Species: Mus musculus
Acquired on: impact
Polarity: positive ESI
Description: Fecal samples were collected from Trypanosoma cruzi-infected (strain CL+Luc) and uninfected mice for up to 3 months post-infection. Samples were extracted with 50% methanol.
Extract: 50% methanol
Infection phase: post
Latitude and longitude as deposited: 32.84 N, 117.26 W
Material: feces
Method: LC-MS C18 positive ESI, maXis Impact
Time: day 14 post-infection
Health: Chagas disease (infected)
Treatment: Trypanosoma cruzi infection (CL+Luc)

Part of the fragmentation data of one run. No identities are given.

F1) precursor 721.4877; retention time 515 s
BEGIN PEAKS
87.0495 29.8,
99.0845 44.7,
103.0447 24.5,
108.0899 27.9,
115.0784 17.7,
117.0957 100.0,
133.0905 12.7,
157.1247 40.1,
161.0826 13.1,
175.1358 67.8,
233.1761 29.9,
313.2028 19.1,
317.1571 12.6,
375.2065 14.1,
376.2140 12.8,
389.2556 17.2,
433.2461 17.0,
447.3008 16.4,
505.3356 11.6,
607.3690 16.8,
665.4129 14.8,
692.4820 18.0,
692.9724 14.2,
718.1281 18.2,
718.2181 12.8,
718.4674 28.0,
719.1271 17.7,
719.5314 27.8
END PEAKS

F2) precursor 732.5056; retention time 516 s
BEGIN PEAKS
87.0500 20.1,
99.0847 29.2,
103.0433 15.3,
108.0918 24.9,
115.0807 24.7,
117.0958 100.0,
157.1237 42.9,
175.1365 62.2,
186.1282 18.1,
233.1789 41.4,
306.2788 15.1,
313.2016 16.9,
361.1852 18.2,
389.2566 24.5,
419.2277 25.6,
447.2980 27.0,
477.2704 21.5,
496.3328 18.5,
505.3366 22.5,
535.3109 17.2,
621.4137 18.9,
651.3962 17.8,
709.4431 19.6,
728.8088 46.2,
728.9608 38.0,
729.1431 30.5,
729.4689 69.5,
729.9930 22.2
END PEAKS

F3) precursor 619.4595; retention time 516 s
BEGIN PEAKS
79.0707 11.6,
87.0491 32.2,
89.0642 12.2,
99.0846 39.2,
115.0797 28.2,
117.0961 61.0,
133.0908 31.8,
137.1123 16.8,
157.1260 35.8,
175.1398 32.0,
299.1452 18.1,
313.2070 10.1,
331.2168 12.0,
351.9618 10.7,
389.2566 16.3,
393.9795 14.6,
413.9749 12.6,
415.9795 10.7,
455.9907 16.4,
475.9951 15.0,
477.9908 34.9,
505.3376 21.6,
539.9215 11.0,
540.0068 100.0,
558.0172 40.8,
583.3373 10.6,
617.3973 12.2,
617.4468 15.4
END PEAKS

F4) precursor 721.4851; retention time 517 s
BEGIN PEAKS
87.0490 14.7,
89.0653 17.6,
99.0834 26.5,
103.0434 29.2,
115.0798 37.9,
117.0957 100.0,
131.0727 13.4,
133.0917 25.9,
137.1127 10.7,
157.1273 31.9,
175.1345 43.0,
233.1767 23.9,
291.2112 15.3,
375.2008 16.1,
389.2527 22.8,
405.2427 12.6,
417.2510 11.4,
433.2417 16.9,
447.2957 14.6,
463.2868 12.1,
549.3267 14.7,
607.3752 15.8,
665.3992 20.1,
673.0823 12.3,
692.4776 14.7,
718.4782 22.1,
718.7858 22.6,
719.4861 25.2
END PEAKS

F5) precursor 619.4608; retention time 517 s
BEGIN PEAKS
79.0702 13.8,
87.0485 50.7,
99.0859 20.5,
108.0895 29.5,
115.0804 18.5,
117.0953 61.4,
133.0904 18.1,
137.1114 13.7,
157.1275 32.9,
175.1362 35.9,
233.1776 17.6,
313.2025 10.9,
331.2154 12.0,
389.2526 24.0,
393.9681 19.6,
413.9796 16.6,
415.9727 21.0,
455.9874 26.8,
475.9956 18.3,
477.9925 34.0,
503.3119 12.0,
520.3115 15.9,
525.2877 26.3,
540.0087 100.0,
558.0234 20.6,
583.3285 21.0,
617.3521 11.0,
617.4282 32.2
END PEAKS

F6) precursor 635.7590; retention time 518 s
BEGIN PEAKS
89.0630 37.7,
117.0948 95.6,
131.0740 37.7,
133.0897 25.4,
157.1267 36.7,
175.1366 93.4,
233.1762 43.2,
255.1575 31.9,
313.2028 49.5,
331.2108 29.8,
389.2546 84.3,
403.2290 33.0,
447.2941 100.0,
448.2989 26.7,
461.2729 41.6,
505.3393 34.3,
525.2877 24.1,
563.3758 35.9,
577.3658 36.4,
622.4008 21.5,
633.3914 22.0
END PEAKS

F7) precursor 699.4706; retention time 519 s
BEGIN PEAKS
86.1016 0.9,
87.0488 1.2,
99.0852 2.0,
115.0800 1.8,
117.0957 2.4,
133.0907 1.1,
157.1276 1.7,
175.1390 2.3,
186.1087 0.9,
233.1786 1.7,
331.2059 1.1,
389.2512 1.4,
447.2664 1.5,
447.2964 1.4,
505.3014 1.0,
505.3345 2.0,
639.4284 2.5,
639.7537 1.8,
644.7603 1.0,
661.4581 1.0,
670.4649 1.8,
670.9622 2.2,
679.4232 1.2,
696.2325 0.9,
697.0911 2.5,
697.4210 3.9,
697.7547 3.3,
699.4603 100.0
END PEAKS

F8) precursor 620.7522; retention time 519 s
BEGIN PEAKS
87.0492 27.5,
99.0837 16.2,
108.0912 25.6,
115.0787 14.5,
117.0945 49.6,
133.0897 10.4,
157.1261 13.5,
175.1373 34.9,
177.1164 11.5,
233.1771 10.4,
331.2063 9.1,
393.9809 9.3,
413.9766 15.9,
415.9780 13.9,
447.2939 16.2,
455.2602 9.3,
455.9883 22.0,
457.0004 10.0,
475.9933 32.5,
477.9886 34.3,
505.3430 16.4,
540.0084 100.0,
541.0204 8.7,
542.3331 11.2,
558.0233 36.2,
563.3696 11.1,
617.4190 8.7,
618.0513 11.7
END PEAKS

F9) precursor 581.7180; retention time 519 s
BEGIN PEAKS
87.0486 20.6,
89.0632 23.6,
99.0837 32.7,
115.0787 38.1,
117.0948 100.0,
133.0909 35.5,
157.1240 48.8,
175.1348 50.5,
233.1776 18.9,
313.1973 22.2,
331.2065 43.2,
363.1629 18.9,
371.2494 20.8,
396.2437 17.8,
411.2428 20.3,
447.2939 29.9,
465.2305 21.0,
505.3284 24.8
END PEAKS

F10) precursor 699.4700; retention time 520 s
BEGIN PEAKS
99.0833 1.4,
115.0808 1.0,
117.0588 1.0,
117.0953 3.4,
157.1050 1.0,
157.1258 1.1,
175.1372 2.0,
233.1755 1.0,
313.1989 1.1,
331.1812 1.0,
389.2190 1.3,
419.2576 1.0,
447.2599 1.2,
447.2983 1.9,
477.3059 0.9,
505.2984 1.6,
563.3491 1.0,
621.3786 1.0,
639.4271 1.4,
644.0993 1.1,
645.0864 0.9,
670.4686 1.3,
670.9681 2.0,
671.4641 0.8,
697.0793 1.0,
697.4163 2.3,
697.7508 1.3,
699.4608 100.0
END PEAKS

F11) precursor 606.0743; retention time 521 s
BEGIN PEAKS
87.0487 58.0,
103.0437 24.7,
108.0907 32.0,
115.0796 29.5,
117.0951 33.0,
133.0916 72.1,
157.1274 33.7,
313.2006 37.2,
389.2549 69.5,
447.2938 56.1,
462.2827 40.1,
491.2989 27.6,
491.8042 32.7,
505.3383 48.7,
563.3773 34.3,
597.3458 28.8,
603.4212 33.0,
603.7116 25.0,
604.0524 28.8,
604.3665 100.0
END PEAKS

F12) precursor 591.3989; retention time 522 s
BEGIN PEAKS
81.0350 25.0,
103.0449 28.0,
117.0948 60.7,
133.0883 27.4,
157.1271 23.8,
175.1372 25.0,
331.2152 27.4,
371.2443 28.7,
382.2305 39.0,
389.2543 100.0,
393.2134 39.0,
437.2348 29.3,
440.2686 28.0,
495.2809 25.0,
499.3105 26.2,
563.3831 35.4,
567.3421 24.7,
588.3617 28.0,
588.6284 45.7,
589.3942 47.9
END PEAKS
